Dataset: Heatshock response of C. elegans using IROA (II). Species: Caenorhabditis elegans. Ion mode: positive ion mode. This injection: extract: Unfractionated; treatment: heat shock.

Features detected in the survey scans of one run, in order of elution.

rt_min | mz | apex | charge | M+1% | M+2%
14.12 | 700.4527 | 9.3e6 | 1 | 39 | 9
14.12 | 686.4371 | 8.7e6 | 1 | 37 | 11
14.12 | 321.2923 | 8.3e6 | - | - | -
14.12 | 816.5748 | 7.9e6 | 1 | 50 | 25
14.12 | 780.5515 | 7.9e6 | 1 | 43 | -
14.12 | 758.5696 | 7.6e6 | 1 | 46 | -
14.12 | 322.2956 | 7.4e6 | - | - | -
14.12 | 305.2386 | 7.1e6 | - | - | -
14.12 | 810.5259 | 7.0e6 | 1 | 50 | 23
14.12 | 320.2890 | 6.9e6 | - | - | -
14.12 | 140.0683 | 5.2e6 | 1 | 6 | -
14.12 | 323.2990 | 5.0e6 | - | - | -
14.12 | 788.5437 | 4.8e6 | 1 | 46 | 20
14.12 | 319.2856 | 4.4e6 | - | - | -
14.12 | 754.4634 | 3.7e6 | 1 | 44 | -
14.12 | 852.5362 | 3.0e6 | 1 | 48 | -
14.12 | 796.5464 | 3.0e6 | 1 | 47 | -
14.12 | 768.4788 | 2.8e6 | 1 | 40 | 12
14.12 | 306.2420 | 2.7e6 | - | - | -
14.12 | 318.2823 | 2.3e6 | - | - | -
14.12 | 806.5677 | 2.3e6 | 1 | 49 | -
14.12 | 716.4471 | 2.1e6 | - | - | -
14.12 | 836.5411 | 2.0e6 | 1 | 46 | -
14.12 | 726.4679 | 2.0e6 | 1 | 37 | 29
14.12 | 774.5635 | 2.0e6 | 1 | 50 | -
14.12 | 856.5682 | 1.9e6 | 1 | 48 | -
14.12 | 832.5729 | 1.9e6 | 1 | 51 | -
14.12 | 822.5615 | 1.9e6 | 1 | 54 | -
14.12 | 712.4528 | 1.8e6 | 1 | 40 | -
14.12 | 794.5305 | 1.7e6 | 1 | 41 | -
14.12 | 826.5215 | 1.7e6 | 1 | 45 | -
14.12 | 814.5591 | 1.6e6 | 1 | 52 | -
14.15 | 102.0339 | 1.5e7 | - | - | -
14.22 | 433.3525 | 1.8e6 | - | - | -
14.23 | 81.5204 | 1.5e7 | - | - | -
14.28 | 251.0467 | 4.8e6 | 1 | 14 | -
14.28 | 89.5066 | 2.5e6 | - | - | -
14.28 | 73.5317 | 1.8e6 | - | - | -
14.29 | 427.7647 | 2.7e6 | 2 | 47 | -
14.29 | 95.0439 | 3.7e6 | - | - | -
14.29 | 114.5584 | 2.4e6 | - | - | -
14.29 | 102.0224 | 1.7e6 | - | - | -
14.30 | 102.5326 | 8.1e6 | - | - | -
14.30 | 151.0353 | 6.2e6 | 1 | 4 | 15
14.30 | 94.5455 | 3.1e6 | - | - | -
14.30 | 89.0082 | 2.3e6 | - | - | -
14.30 | 82.0221 | 4.3e6 | - | - | -
14.30 | 412.7775 | 3.6e6 | - | - | -
14.30 | 193.9738 | 2.4e6 | - | - | -
14.30 | 73.5317 | 1.7e6 | - | - | -
14.30 | 123.5451 | 1.6e6 | - | - | -
14.31 | 146.4994 | 2.5e6 | - | - | -
14.31 | 400.2714 | 1.7e6 | - | - | -
14.31 | 255.9440 | 5.3e6 | 1 | 6 | -
14.31 | 94.5468 | 1.9e6 | - | - | -
14.32 | 154.0050 | 2.0e6 | - | - | -
14.32 | 111.5493 | 1.7e6 | - | - | -
14.32 | 296.9707 | 6.2e6 | 1 | 9 | -
14.32 | 124.5436 | 5.8e6 | - | - | -
14.32 | 171.0057 | 3.6e6 | 1 | 8 | -
14.32 | 91.0276 | 2.8e6 | - | - | -
14.32 | 111.5407 | 2.6e6 | - | - | -
14.32 | 99.5313 | 2.6e6 | - | - | -
14.32 | 185.0234 | 2.5e6 | - | - | -
14.32 | 398.7618 | 2.1e6 | 2 | 48 | -
14.32 | 413.2792 | 1.9e6 | 2 | 33 | -
14.33 | 89.5067 | 1.4e7 | - | - | -
14.33 | 154.9902 | 8.5e6 | - | - | -
14.33 | 123.0457 | 4.6e6 | - | - | -
14.33 | 103.0318 | 4.2e6 | - | - | -
14.33 | 399.7697 | 3.8e6 | - | - | -
14.33 | 84.9595 | 1.8e6 | - | - | -
14.33 | 91.5045 | 1.7e6 | - | - | -
14.33 | 144.9822 | 1.3e7 | - | - | -
14.33 | 97.9914 | 7.0e6 | - | - | -
14.33 | 89.0082 | 5.1e6 | - | - | -
14.33 | 132.0626 | 3.9e6 | - | - | -
14.33 | 110.0227 | 3.8e6 | - | - | -
14.33 | 146.4995 | 3.0e6 | - | - | -
14.33 | 180.0445 | 2.6e6 | - | - | -
14.33 | 83.5169 | 1.9e6 | - | - | -
14.33 | 112.0206 | 1.8e6 | - | - | -
14.33 | 70.0125 | 1.8e6 | - | - | -
14.34 | 82.0222 | 5.3e6 | - | - | -
14.34 | 185.9835 | 4.8e6 | - | - | -
14.34 | 113.0167 | 4.2e6 | - | - | -
14.35 | 181.9883 | 1.2e7 | 1 | 7 | -
14.35 | 102.0303 | 3.0e6 | - | - | -
14.35 | 102.0071 | 2.5e6 | - | - | -
14.35 | 98.0137 | 4.4e6 | - | - | -
14.35 | 108.0229 | 3.9e6 | - | - | -
14.35 | 102.0617 | 2.6e6 | - | - | -
14.35 | 91.0058 | 2.3e6 | - | - | -
14.35 | 100.0113 | 1.9e6 | - | - | -
14.35 | 83.5170 | 1.8e6 | - | - | -
14.35 | 102.0247 | 1.8e6 | - | - | -
14.36 | 89.0083 | 6.5e6 | - | - | -
14.36 | 110.0231 | 2.7e6 | - | - | -
14.37 | 140.0683 | 2.9e6 | - | - | -
14.37 | 88.5090 | 1.7e6 | - | - | -
14.37 | 228.0076 | 1.7e6 | - | - | -
14.37 | 174.9991 | 3.7e6 | 2 | 17 | -
14.37 | 102.0374 | 3.4e6 | - | - | -
14.37 | 102.0446 | 2.0e6 | - | - | -
14.38 | 130.5218 | 4.2e6 | - | - | -
14.38 | 153.9934 | 3.0e6 | - | - | -
14.38 | 99.5124 | 2.8e6 | - | - | -
14.38 | 181.0145 | 2.2e6 | - | - | -
14.38 | 154.4857 | 1.6e6 | - | - | -
14.38 | 132.5313 | 1.4e7 | - | - | -
14.38 | 111.5218 | 8.3e6 | - | - | -
14.38 | 114.0171 | 6.1e6 | - | - | -
14.38 | 139.9880 | 5.9e6 | 1 | 6 | 39
14.38 | 190.9794 | 3.8e6 | - | - | -
14.38 | 192.9764 | 2.1e6 | 1 | 12 | 68
14.38 | 140.9958 | 2.0e6 | - | - | -
14.39 | 184.9856 | 1.6e7 | 1 | 6 | 41
14.39 | 132.0352 | 3.9e6 | - | - | -
14.39 | 112.5196 | 3.2e6 | - | - | -
14.39 | 115.0156 | 3.4e6 | - | - | -
14.39 | 110.5186 | 2.9e6 | - | - | -
14.39 | 116.0150 | 2.3e6 | - | - | -
14.39 | 88.5090 | 2.2e6 | - | - | -
14.39 | 93.5039 | 1.6e6 | - | - | -
14.40 | 90.5068 | 7.9e6 | - | - | -
14.40 | 91.5046 | 2.9e6 | - | - | -
14.40 | 102.0374 | 2.0e6 | - | - | -
14.40 | 130.5334 | 7.6e6 | - | - | -
14.40 | 113.0167 | 5.4e6 | - | - | -
14.41 | 110.0240 | 2.1e6 | - | - | -
14.42 | 138.9954 | 3.6e6 | - | - | -
14.42 | 156.9908 | 3.4e6 | - | - | -
14.42 | 247.1666 | 1.8e6 | 2 | 17 | -
14.42 | 224.0117 | 5.3e6 | 1 | 10 | 78
14.42 | 110.0162 | 1.6e6 | - | - | -
14.43 | 88.5091 | 2.2e6 | - | - | -
14.45 | 109.0226 | 1.6e7 | 1 | 6 | -
14.45 | 90.0084 | 2.4e6 | - | - | -
14.46 | 110.5218 | 1.9e7 | - | - | -
14.47 | 88.5090 | 2.4e6 | - | - | -
14.48 | 90.5069 | 4.4e6 | - | - | -
14.49 | 194.0045 | 1.7e6 | - | - | -
14.49 | 110.5217 | 1.9e7 | - | - | -
14.49 | 173.0302 | 1.2e7 | - | - | -
14.52 | 178.9908 | 5.2e6 | - | - | -
14.52 | 88.5090 | 2.2e6 | - | - | -
14.52 | 166.9909 | 4.1e6 | - | - | -
14.52 | 172.9908 | 2.3e6 | 2 | 26 | -
14.52 | 140.9513 | 1.7e6 | - | - | -
14.53 | 193.5041 | 7.3e6 | - | - | -
14.53 | 132.0036 | 2.3e6 | - | - | -
14.53 | 146.1652 | 2.2e6 | - | - | -
14.54 | 165.9830 | 2.9e6 | - | - | -
14.54 | 167.9986 | 1.7e6 | - | - | -
14.58 | 110.0163 | 1.6e6 | - | - | -
14.59 | 83.0604 | 1.7e7 | - | - | -
14.59 | 88.5091 | 2.1e6 | - | - | -
14.60 | 199.0294 | 2.2e6 | - | - | -
14.61 | 90.5069 | 2.2e6 | - | - | -
14.63 | 81.5205 | 1.4e7 | - | - | -
14.72 | 81.5205 | 1.2e7 | - | - | -
14.80 | 81.5205 | 1.1e7 | - | - | -
14.84 | 110.5217 | 1.1e7 | - | - | -
14.86 | 81.5205 | 1.0e7 | - | - | -
14.89 | 110.5217 | 9.6e6 | - | - | -
14.90 | 81.5205 | 9.4e6 | - | - | -
14.94 | 81.5205 | 9.5e6 | - | - | -
